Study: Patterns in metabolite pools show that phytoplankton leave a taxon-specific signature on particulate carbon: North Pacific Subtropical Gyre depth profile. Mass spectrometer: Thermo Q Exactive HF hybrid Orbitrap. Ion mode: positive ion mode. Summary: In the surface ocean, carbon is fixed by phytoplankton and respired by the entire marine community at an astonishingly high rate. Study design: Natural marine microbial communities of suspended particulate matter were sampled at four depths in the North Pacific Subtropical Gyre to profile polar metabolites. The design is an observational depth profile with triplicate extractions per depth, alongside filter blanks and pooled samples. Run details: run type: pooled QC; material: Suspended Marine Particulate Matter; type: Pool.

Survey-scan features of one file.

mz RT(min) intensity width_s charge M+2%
333.167 8.60 4.9e4 3 - -
203.604 8.61 7.9e4 2 - -
593.296 8.61 4.9e4 3 1 -
95.050 8.63 1.5e5 4 - -
94.546 8.63 8.8e4 8 - -
136.062 8.66 4.7e5 3 - -
141.047 8.66 1.6e5 2 - -
343.296 8.67 1.8e5 3 1 -
195.123 8.67 1.4e5 4 - -
201.589 8.68 1.2e5 3 2 -
351.217 8.68 1.1e5 3 1 -
156.991 8.69 1.5e5 5 - -
195.123 8.71 1.4e5 2 - -
141.047 8.72 1.8e5 2 - -
156.991 8.72 1.5e5 3 - -
195.123 8.73 1.4e5 3 1 -
305.192 8.74 5.3e4 203 - -
432.239 8.75 1.0e5 3 1 -
94.546 8.75 9.5e4 6 - -
387.180 8.75 6.0e4 3 - -
141.047 8.76 1.3e5 1 - -
167.070 8.76 7.6e4 10 - -
195.102 8.77 2.7e5 11 1 -
95.050 8.78 1.9e5 6 1 -
195.123 8.78 1.3e5 3 - -
333.206 8.78 5.5e4 4 - -
291.196 8.78 4.5e4 5 - -
188.564 8.78 1.2e5 4 - -
396.275 8.78 9.5e4 3 1 -
94.546 8.78 9.5e4 5 - -
351.217 8.78 7.7e4 3 1 20
368.243 8.78 6.3e4 3 1 -
337.237 8.79 5.3e4 3 - -
156.991 8.82 1.5e5 9 - -
95.050 8.82 1.5e5 4 - -
195.123 8.83 1.5e5 5 - -
141.047 8.83 1.5e5 2 - -
94.546 8.83 9.5e4 5 - -
188.564 8.84 1.2e5 25 - -
124.544 8.85 2.7e5 395 - -
317.211 8.85 9.1e4 5 1 -
299.201 8.86 1.7e5 9 1 -
123.545 8.86 8.6e4 297 - -
111.021 8.86 3.5e5 51 - -
295.191 8.89 2.1e5 3 1 -
277.180 8.89 7.5e4 3 1 -
358.259 8.89 6.2e4 3 - -
95.050 8.89 2.0e5 4 - -
213.018 8.89 6.9e4 3 - -
344.243 8.89 5.8e4 3 - -
371.222 8.89 4.9e4 3 - -
351.217 8.90 2.0e5 3 1 -
94.546 8.90 9.9e4 6 - -
267.159 8.90 8.0e4 3 1 -
396.275 8.90 6.4e4 3 1 -
293.211 8.90 1.0e5 3 1 -
275.201 8.90 8.2e4 3 1 -
156.143 8.92 5.5e4 3 - -
195.123 8.92 1.1e5 2 - -
289.107 8.93 1.4e5 3 1 -
307.227 8.93 1.2e5 3 1 -
325.238 8.94 1.1e5 3 1 -
95.050 8.95 1.2e5 2 - -
193.102 8.95 9.9e4 3 - -
419.243 8.95 5.9e4 4 - -
135.097 8.95 3.4e5 3 1 -
192.096 8.95 2.9e5 3 1 -
359.243 8.95 2.7e5 3 1 -
94.547 8.95 9.5e4 8 - -
313.179 8.96 1.5e5 3 - -
268.180 8.96 7.5e4 3 - -
216.097 8.96 7.4e4 10 - -
134.090 8.96 5.5e4 3 - -
156.991 8.96 1.4e5 5 - -
307.097 8.96 1.1e5 3 1 -
136.062 8.99 6.2e5 1 - -
141.047 8.99 2.1e5 1 - -
127.039 8.99 1.9e5 1 - -
195.123 8.99 1.6e5 5 1 -
104.071 8.99 9.9e4 1 - -
231.116 8.99 6.1e4 1 - -
126.055 8.99 4.9e4 1 - -
95.050 9.00 1.5e5 3 - -
94.547 9.00 9.3e4 6 - -
291.123 9.02 6.2e5 3 1 -
95.050 9.03 1.1e5 2 - -
273.112 9.03 4.9e4 3 - -
156.991 9.04 1.5e5 14 - -
396.275 9.04 5.4e4 3 - -
195.123 9.04 1.3e5 3 - -
419.243 9.04 5.4e4 3 - -
307.227 9.05 6.0e4 3 - -
230.248 9.06 5.4e4 4 - -
299.201 9.06 4.8e4 4 - -
417.227 9.08 1.1e5 3 1 -
301.285 9.09 6.2e4 3 - -
249.149 9.10 1.7e5 3 1 -
329.005 9.10 6.3e4 8 - -
231.138 9.10 5.8e4 3 - -
272.222 9.10 6.1e4 3 - -
127.039 9.11 4.9e5 1 - -
141.047 9.11 3.6e5 1 - -
195.123 9.11 1.8e5 3 - -
95.050 9.11 1.6e5 5 - -
126.055 9.11 8.8e4 1 - -
105.043 9.11 7.5e4 2 - -
110.060 9.11 7.4e4 1 - -
96.045 9.11 6.8e4 1 - -
99.045 9.11 5.9e4 2 - -
112.076 9.11 4.8e4 2 - -
104.071 9.11 9.0e4 2 - -
327.008 9.11 7.3e4 6 - -
309.170 9.11 5.7e4 3 - -
398.242 9.12 1.1e5 3 1 -
376.260 9.13 6.9e5 3 1 4
393.286 9.13 6.2e5 3 1 -
421.318 9.13 4.8e5 3 1 -
498.328 9.13 1.4e5 4 1 -
167.107 9.13 7.3e4 4 - -
351.217 9.13 1.7e5 3 1 -
368.244 9.13 1.2e5 3 1 -
94.546 9.13 1.0e5 9 - -
305.211 9.13 7.7e4 2 - -
373.199 9.13 5.0e4 3 - -
396.275 9.14 1.3e5 2 1 -
315.196 9.14 9.8e4 4 1 -
95.050 9.14 1.7e5 2 - -
195.123 9.15 1.4e5 3 - -
297.206 9.18 1.3e5 3 1 -
279.196 9.18 6.6e4 3 - -
342.264 9.18 5.4e4 4 - -
195.123 9.19 1.1e5 2 - -
94.546 9.19 1.1e5 9 - -
263.164 9.19 4.8e4 3 - -
331.191 9.19 2.2e5 3 1 -
376.249 9.19 1.2e5 3 1 -
337.199 9.19 5.8e4 3 - -
353.173 9.19 5.5e4 3 - -
371.222 9.20 5.2e4 3 1 -
417.228 9.21 1.7e5 3 1 -
228.612 9.21 1.6e5 3 2 -
353.211 9.21 5.7e4 3 - -
431.163 9.21 5.5e4 3 - -
295.191 9.22 5.9e5 3 1 -
208.099 9.22 2.6e5 3 2 -
249.185 9.22 1.0e5 4 1 -
321.243 9.23 7.3e4 3 - -
199.988 9.24 7.3e5 6 - -
156.991 9.24 1.5e5 14 - -
299.201 9.24 7.1e4 6 - -
195.123 9.26 1.7e5 4 - -
188.564 9.26 9.4e4 4 - -
141.047 9.26 1.9e5 1 - -
95.050 9.28 1.7e5 3 - -
315.196 9.28 6.7e4 4 1 -
351.217 9.29 2.2e5 3 1 -
368.243 9.29 8.3e4 3 1 -
373.199 9.29 5.1e4 3 - -
396.275 9.29 4.6e4 3 - -
333.206 9.29 3.3e5 3 1 -
317.211 9.29 7.4e4 6 - -
136.062 9.30 5.2e5 2 1 -
127.039 9.30 1.5e5 1 - -
195.123 9.30 1.4e5 3 1 -
213.018 9.30 6.3e4 3 - -
126.055 9.30 4.6e4 2 - -
285.206 9.30 5.6e4 4 - -
95.050 9.33 1.2e5 1 - -
195.123 9.33 1.0e5 2 - -
321.243 9.34 2.0e5 3 1 -
290.638 9.35 7.6e4 3 2 -
419.243 9.35 4.9e5 3 1 4
436.270 9.35 1.8e5 3 1 -
401.233 9.35 7.9e4 3 1 -
299.201 9.37 1.3e5 3 1 -
273.185 9.37 7.4e4 3 - -
307.227 9.38 5.7e4 3 - -
243.196 9.38 5.7e4 3 - -
141.047 9.39 1.7e5 1 - -
195.123 9.39 1.2e5 4 - -
333.206 9.43 3.0e5 3 1 -
315.196 9.43 8.0e4 3 1 -
325.216 9.44 6.9e4 4 - -
265.180 9.44 7.4e4 3 1 -
136.062 9.46 5.2e5 2 - -
141.047 9.46 1.6e5 2 - -
195.123 9.46 1.4e5 3 1 10
95.050 9.46 1.3e5 3 - -
127.039 9.46 1.1e5 2 - -
301.180 9.46 5.0e4 3 - -
94.546 9.46 1.2e5 29 - -
298.625 9.47 1.8e5 3 2 -
278.111 9.47 5.5e4 3 - -
290.638 9.48 4.4e5 3 2 -
355.227 9.48 3.0e5 3 1 -
401.233 9.48 1.7e5 3 1 -
442.259 9.48 1.5e5 2 1 -
311.152 9.48 1.4e5 2 2 -
327.232 9.48 1.4e5 3 1 -
373.238 9.48 9.6e4 3 1 -
544.223 9.48 5.1e4 2 - -
199.988 9.49 6.8e5 5 - -
321.243 9.49 2.0e5 3 1 -
303.232 9.49 4.9e4 3 - -
384.311 9.49 4.6e4 3 - -
215.090 9.50 7.6e4 41 - -
239.128 9.50 1.7e5 3 1 -
195.123 9.50 1.3e5 4 - -
127.039 9.50 1.1e5 2 - -
295.191 9.50 8.6e4 2 - -
317.172 9.50 5.5e4 2 - -
196.550 9.50 5.3e4 55 - -
136.062 9.51 4.2e5 2 - -
141.047 9.51 1.4e5 2 - -
419.243 9.53 7.0e5 3 1 4
317.211 9.53 2.3e5 3 1 -
299.201 9.53 2.0e5 3 1 -
358.238 9.53 6.1e4 3 1 -
335.222 9.53 5.5e4 5 - -
309.206 9.53 5.2e4 3 - -
417.227 9.54 8.1e4 3 - -
156.991 9.54 1.4e5 11 - -
188.564 9.55 1.1e5 24 - -
199.988 9.56 6.9e5 3 - -
141.047 9.56 8.6e4 2 - -
333.206 9.56 8.2e4 3 1 -
195.123 9.58 1.4e5 3 - -
297.243 9.58 5.0e4 6 - -
223.064 9.59 1.3e5 1 - -
297.083 9.59 6.1e4 2 - -
95.050 9.60 1.3e5 4 - -
290.638 9.60 1.1e5 3 2 -
352.306 9.60 5.3e4 8 - -
270.125 9.60 4.9e4 2 - -
288.290 9.60 4.7e4 3 - -
419.243 9.61 3.1e5 3 1 -
436.270 9.61 2.2e5 3 1 -
401.233 9.61 1.0e5 3 - -
373.238 9.61 6.4e4 3 - -
251.164 9.62 9.4e4 4 1 -
556.370 9.63 6.4e4 4 1 -
95.050 9.65 1.0e5 2 - -
293.211 9.66 2.4e5 3 1 -
199.988 9.68 6.3e5 2 - -
123.551 9.68 7.1e4 248 - -
273.185 9.68 1.3e5 3 1 -
173.030 9.69 1.4e5 418 - -
195.123 9.69 1.2e5 6 1 -
199.988 9.70 6.5e5 4 - -
156.991 9.71 1.4e5 10 - -
188.564 9.72 9.8e4 11 - -
321.131 9.73 1.6e5 3 1 -
337.105 9.73 8.5e4 3 - -
335.222 9.73 6.5e4 3 1 -
149.060 9.74 7.5e4 4 - -
230.248 9.75 6.5e4 3 - -
141.047 9.75 6.1e4 3 - -
199.988 9.76 6.4e5 3 - -
304.285 9.77 6.2e4 3 - -
293.211 9.78 2.2e5 3 1 -
315.196 9.78 5.5e4 3 - -
275.164 9.78 1.9e5 3 1 -
257.154 9.78 8.5e4 3 1 -
474.210 9.78 4.7e4 5 1 -
433.259 9.80 4.8e4 3 1 -
313.235 9.81 5.2e4 3 - -
95.050 9.82 1.3e5 7 - -
127.039 9.82 8.5e4 3 - -
291.253 9.82 6.4e4 4 - -
308.280 9.82 5.4e4 3 - -
299.034 9.82 4.8e4 4 - -
267.196 9.83 7.3e4 5 1 -
299.258 9.83 5.9e4 4 - -
275.201 9.84 1.1e5 5 1 -
213.018 9.84 4.9e4 6 - -
289.180 9.86 1.2e5 3 1 -
181.015 9.86 4.2e5 1 - -
139.988 9.86 4.0e5 1 - -
158.986 9.86 2.9e5 1 - -
198.017 9.86 2.4e5 1 - -
141.984 9.86 1.5e5 1 - -
183.010 9.86 1.4e5 1 - -
166.991 9.86 1.3e5 1 - -
354.932 9.86 1.2e5 1 - -
226.012 9.86 1.1e5 1 - -
141.047 9.86 1.1e5 1 - -
184.986 9.86 9.6e4 1 - -
207.018 9.86 8.5e4 1 - -
215.983 9.86 8.2e4 1 - -
204.139 9.86 8.1e4 4 - -
192.023 9.86 5.9e4 1 - -
167.982 9.86 5.9e4 1 - -
195.123 9.89 1.6e5 25 - -
141.047 9.89 9.3e4 1 - -
231.116 9.89 6.3e4 1 - -
200.201 9.90 6.1e4 3 - -
113.017 9.92 5.2e4 1 - -
133.530 9.92 5.2e4 5 - -
333.206 9.93 8.9e4 4 1 -
141.047 9.95 6.4e4 1 - -
277.180 9.96 1.2e5 3 1 -
295.190 9.97 3.1e5 3 1 -
372.275 9.97 1.8e5 3 1 -
327.217 9.97 1.0e5 3 1 11
349.199 9.97 6.4e4 3 - -
274.036 9.98 6.9e4 5 - -
141.047 9.99 1.0e5 2 - -
95.050 10.00 1.4e5 6 - -
315.196 10.02 2.9e5 3 1 -
291.196 10.03 1.1e5 3 1 -
614.412 10.03 5.2e4 4 1 -
433.259 10.04 7.2e5 3 1 4
401.233 10.04 1.1e5 3 1 -
297.646 10.04 7.7e4 3 2 -
305.632 10.04 4.8e4 3 2 -
277.133 10.04 4.6e4 3 - -
279.159 10.07 1.6e5 4 1 -
199.988 10.09 6.0e5 4 - -
333.206 10.09 4.8e4 3 - -
127.039 10.09 1.5e5 2 - -
95.050 10.09 9.4e4 6 - -
215.623 10.10 3.0e5 3 2 -
314.269 10.10 1.4e5 3 1 -
141.047 10.10 1.2e5 2 - -
195.109 10.10 1.0e5 3 2 -
364.157 10.10 8.3e4 3 - -
348.185 10.10 4.6e4 3 - -
155.107 10.10 6.3e5 3 1 -
223.206 10.10 5.5e5 3 1 -
251.201 10.10 4.0e5 3 1 -
136.062 10.10 3.9e5 3 - -
291.193 10.10 1.8e5 3 1 -
275.219 10.10 1.4e5 3 1 -
203.095 10.10 8.1e4 3 2 -
255.232 10.12 5.1e4 5 - -
188.564 10.15 1.0e5 26 - -
216.096 10.15 5.0e4 89 - -
398.227 10.16 5.6e4 3 - -
259.165 10.16 5.1e4 3 - -
95.050 10.17 1.1e5 4 - -
95.050 10.19 1.0e5 8 - -
209.077 10.19 7.2e4 40 - -
450.285 10.19 6.4e4 3 1 -
355.227 10.19 4.6e4 3 - -
307.227 10.20 5.4e5 3 1 -
370.295 10.20 4.5e5 3 1 -
347.219 10.20 2.5e5 3 1 5
289.216 10.20 1.1e5 3 1 -
214.253 10.20 8.3e4 3 - -
331.246 10.20 7.7e4 3 1 -
223.122 10.20 7.3e4 3 2 -
199.988 10.22 5.9e5 1 - -
277.180 10.23 4.0e5 3 1 -
221.117 10.23 8.7e4 3 - -
297.646 10.25 6.0e4 3 2 -
415.248 10.25 5.2e4 3 1 -
433.259 10.26 6.5e5 3 1 4
301.216 10.27 6.4e4 3 1 -
136.062 10.28 4.3e5 2 - -
399.251 10.28 2.3e5 3 1 -
141.047 10.28 1.4e5 1 - -
116.053 10.30 5.8e4 4 - -
305.269 10.30 1.6e5 3 1 -
297.058 10.30 1.6e5 4 1 20
327.251 10.30 1.5e5 3 1 -
322.295 10.31 1.8e5 3 1 -
350.327 10.31 5.2e4 3 - -
267.251 10.31 5.2e4 3 - -
261.243 10.31 1.4e5 3 1 -
283.224 10.31 6.9e4 3 - -
163.075 10.33 6.4e4 4 - -
349.162 10.33 1.1e5 3 1 -
132.531 10.34 4.8e5 1 - -
156.991 10.34 2.1e5 4 - -
132.035 10.34 1.4e5 1 - -
133.530 10.34 7.2e4 1 - -
111.522 10.34 7.0e4 2 - -
111.520 10.34 5.5e4 2 - -
133.033 10.34 4.9e4 1 - -
301.216 10.37 8.5e4 3 1 -
136.062 10.37 4.9e5 1 - -
141.047 10.37 1.5e5 1 - -
293.175 10.37 1.4e5 2 - -
195.123 10.37 1.3e5 87 - -
127.039 10.37 8.1e4 1 - -
293.211 10.37 5.0e4 5 1 -
271.227 10.39 1.5e5 5 1 -
672.453 10.39 5.7e4 5 1 -
433.259 10.40 6.2e4 3 - -
450.285 10.40 4.6e4 3 - -
141.047 10.41 8.2e4 2 - -
156.991 10.43 2.0e5 16 - -
219.174 10.44 2.2e5 4 1 -
364.248 10.45 4.9e4 5 - -
249.185 10.46 3.6e5 4 1 -
199.988 10.47 6.4e5 3 - -
141.047 10.48 5.4e4 2 - -
235.169 10.50 7.3e5 4 1 -
317.211 10.54 1.7e5 3 1 -
327.078 10.55 2.7e5 3 1 -
